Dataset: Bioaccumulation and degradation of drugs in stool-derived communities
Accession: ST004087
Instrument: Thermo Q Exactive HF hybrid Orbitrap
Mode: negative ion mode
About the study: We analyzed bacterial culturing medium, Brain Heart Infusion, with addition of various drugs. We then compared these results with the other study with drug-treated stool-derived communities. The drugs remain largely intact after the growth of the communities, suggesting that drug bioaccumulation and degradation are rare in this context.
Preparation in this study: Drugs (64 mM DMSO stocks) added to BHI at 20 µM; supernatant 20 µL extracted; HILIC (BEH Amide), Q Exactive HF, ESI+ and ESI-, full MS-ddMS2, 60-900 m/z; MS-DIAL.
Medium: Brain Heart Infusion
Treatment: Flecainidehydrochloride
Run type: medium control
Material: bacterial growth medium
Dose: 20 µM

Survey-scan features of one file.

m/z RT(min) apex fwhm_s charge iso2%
369.043 2.80 3.5e5 2 - -
549.088 2.80 3.4e5 2 - -
331.178 2.80 2.6e5 1 - -
278.124 2.80 2.5e5 4 - -
264.109 2.80 2.4e5 5 - -
101.071 2.80 2.4e5 2 - -
435.236 2.80 2.2e5 2 - -
105.031 2.80 2.1e5 2 - -
488.237 2.80 2.0e5 2 - -
303.083 2.80 2.0e5 5 - -
379.136 2.80 2.0e5 2 - -
404.167 2.80 1.7e5 5 - -
299.136 2.80 1.4e5 2 - -
381.153 2.80 1.4e5 2 - -
403.149 2.81 1.3e6 2 - -
87.008 2.81 1.1e6 6 - -
392.114 2.81 1.1e6 2 - -
546.735 2.81 6.8e5 2 2 -
246.109 2.81 6.8e5 3 - -
295.094 2.81 3.9e5 2 - -
335.146 2.81 2.5e5 3 - -
357.226 2.81 2.3e5 5 - -
210.008 2.81 2.0e5 2 - -
396.189 2.81 1.5e5 2 - -
586.285 2.82 6.5e5 3 - -
604.247 2.82 5.0e5 2 1 -
429.199 2.82 4.9e5 3 - -
191.035 2.82 4.7e5 2 - -
325.053 2.82 4.7e5 2 - -
399.054 2.82 4.6e5 2 - -
95.024 2.82 4.1e5 2 - -
365.157 2.82 3.9e5 2 - -
405.071 2.82 3.9e5 2 - -
132.042 2.82 3.8e5 2 - -
445.194 2.82 3.2e5 3 - -
211.001 2.82 2.5e5 2 - -
344.146 2.82 2.1e5 2 - -
272.125 2.82 1.7e5 4 - -
245.971 2.82 1.5e6 2 - -
183.970 2.82 9.4e5 2 - -
293.099 2.82 7.2e5 2 - -
195.992 2.82 7.0e5 2 - -
279.018 2.82 6.1e5 2 - -
297.086 2.82 5.8e5 2 - -
383.115 2.82 5.5e5 2 - -
88.987 2.82 5.2e5 4 - -
345.050 2.82 3.8e5 3 - -
502.216 2.82 3.3e5 2 - -
375.161 2.82 3.3e5 2 - -
194.027 2.82 2.7e5 5 - -
261.073 2.82 2.6e5 3 - -
382.174 2.82 2.5e5 5 - -
260.039 2.82 2.4e5 2 - -
433.242 2.82 2.4e5 2 - -
71.013 2.82 2.3e5 3 - -
144.030 2.82 1.5e5 4 - -
132.923 2.82 1.4e5 7 - -
490.216 2.82 1.3e5 5 - -
280.104 2.83 1.4e6 4 1 -
220.082 2.83 1.3e6 3 - -
147.042 2.83 1.3e6 2 - -
403.184 2.83 1.2e6 4 - -
138.984 2.83 1.0e6 2 - -
629.309 2.83 8.0e5 2 - -
374.168 2.83 7.8e5 2 - -
315.081 2.83 7.4e5 2 - -
389.168 2.83 7.0e5 4 - -
193.035 2.83 6.6e5 6 - -
146.542 2.83 6.0e5 2 - -
145.551 2.83 5.8e5 2 - -
201.981 2.83 5.5e5 2 - -
676.306 2.83 5.3e5 1 - -
160.061 2.83 4.3e5 3 - -
419.131 2.83 4.3e5 2 - -
443.080 2.83 3.6e5 2 - -
529.263 2.83 3.0e5 3 - -
303.962 2.83 2.7e5 2 - -
282.029 2.83 1.9e5 3 - -
94.994 2.83 1.7e5 4 - -
507.232 2.83 1.6e5 2 - -
286.974 2.83 1.5e5 2 - -
319.077 2.83 1.3e5 5 - -
239.077 2.84 1.6e6 2 - -
174.088 2.84 1.3e6 2 - -
417.163 2.84 9.3e5 3 - -
602.196 2.84 5.2e5 2 - -
345.142 2.84 4.4e5 5 - -
337.126 2.84 4.1e5 3 - -
182.996 2.84 3.4e5 4 - -
289.067 2.84 2.8e5 4 - -
459.137 2.84 2.7e5 2 - -
201.124 2.84 2.4e5 3 - -
199.072 2.84 2.3e5 3 - -
248.078 2.84 1.8e5 3 - -
318.131 2.84 1.4e6 3 - -
393.153 2.84 1.0e6 3 - -
343.210 2.84 8.1e5 2 - -
456.210 2.84 6.9e5 3 - -
202.083 2.84 6.3e5 2 - -
324.168 2.84 3.5e5 4 - -
190.035 2.84 2.4e5 2 - -
98.024 2.84 2.2e5 15 - -
99.925 2.84 1.8e5 2 - -
146.938 2.84 1.6e5 3 - -
171.006 2.85 9.3e5 2 - -
276.120 2.85 7.2e5 3 - -
308.099 2.85 6.5e5 3 - -
329.220 2.85 4.0e5 5 - -
423.152 2.85 2.3e5 3 - -
416.179 2.85 1.8e5 3 - -
289.123 2.85 1.6e5 4 - -
201.135 2.85 1.5e5 2 - -
523.325 2.86 1.1e6 3 1 -
315.204 2.86 9.3e5 3 - -
511.098 2.86 5.8e5 2 - -
385.173 2.86 4.7e5 2 - -
293.049 2.86 4.7e5 2 - -
513.123 2.86 3.6e5 2 - -
235.076 2.86 3.5e5 3 - -
215.033 2.86 2.7e5 2 - -
191.003 2.86 2.7e5 5 - -
113.007 2.86 1.4e5 4 - -
589.210 2.87 1.2e6 2 1 -
545.184 2.87 1.2e6 2 1 -
210.991 2.87 1.1e6 2 - -
547.227 2.87 1.1e6 2 2 -
729.232 2.87 8.2e5 2 - -
228.064 2.87 6.4e5 3 - -
559.200 2.87 6.1e5 2 - -
701.274 2.87 4.7e5 2 - -
379.083 2.87 3.9e5 2 - -
415.231 2.87 3.8e5 4 - -
537.168 2.87 3.5e5 2 - -
473.163 2.87 3.3e5 2 - -
601.212 2.87 2.8e5 2 - -
533.136 2.87 2.7e5 2 - -
504.232 2.87 2.3e5 2 - -
592.210 2.87 2.0e5 2 - -
499.180 2.87 1.8e5 2 - -
358.174 2.87 1.7e5 3 - -
518.211 2.87 1.6e5 4 - -
159.077 2.87 1.6e5 3 - -
367.136 2.87 1.3e5 2 - -
341.109 2.87 1.3e6 3 1 -
377.086 2.87 1.0e6 2 - -
431.104 2.87 9.5e5 3 1 -
558.216 2.87 9.0e5 2 - -
250.093 2.87 5.9e5 4 - -
722.301 2.87 5.8e5 2 1 -
459.045 2.87 5.0e5 3 - -
373.192 2.87 4.1e5 2 - -
311.038 2.87 3.5e5 2 - -
122.072 2.87 3.3e5 2 - -
173.926 2.87 3.2e5 3 - -
166.062 2.87 2.9e5 2 - -
168.042 2.87 2.5e5 2 - -
396.189 2.87 2.5e5 3 - -
320.146 2.87 1.9e5 2 - -
475.131 2.87 1.9e5 3 - -
304.145 2.87 1.8e5 2 - -
354.179 2.88 7.9e5 2 1 -
518.173 2.88 5.3e5 2 - -
598.285 2.88 4.9e5 2 - -
414.200 2.88 4.3e5 2 - -
419.179 2.88 4.1e5 3 - -
167.997 2.88 3.8e5 2 - -
401.168 2.88 2.8e5 3 - -
404.187 2.88 2.4e5 2 - -
373.221 2.88 2.1e5 3 - -
412.257 2.88 1.8e5 5 - -
557.258 2.88 1.4e5 3 - -
618.237 2.88 1.4e5 2 - -
433.194 2.89 9.0e5 2 - -
323.029 2.89 8.2e5 2 1 -
304.115 2.89 6.5e5 2 - -
329.147 2.89 3.6e5 2 - -
276.139 2.89 3.1e5 2 - -
587.269 2.89 2.7e5 2 - -
447.173 2.89 2.7e5 4 - -
487.216 2.89 2.5e5 5 - -
375.152 2.89 1.9e5 3 - -
416.252 2.89 1.8e5 3 - -
395.131 2.89 1.3e5 3 - -
422.178 2.89 1.3e5 2 - -
253.131 2.89 9.5e5 2 - -
246.109 2.89 7.5e5 2 - -
473.091 2.89 6.0e5 2 - -
178.072 2.89 5.9e5 2 - -
544.226 2.89 4.1e5 2 - -
460.205 2.89 4.1e5 2 - -
343.163 2.89 3.4e5 2 - -
543.690 2.89 3.1e5 4 - -
206.067 2.89 2.9e5 3 - -
420.235 2.89 2.4e5 2 - -
547.289 2.89 2.4e5 2 - -
348.142 2.89 2.1e5 3 - -
400.232 2.89 2.0e5 3 - -
273.120 2.89 1.4e5 2 - -
161.056 2.90 9.8e5 4 - -
115.003 2.90 9.1e5 2 - -
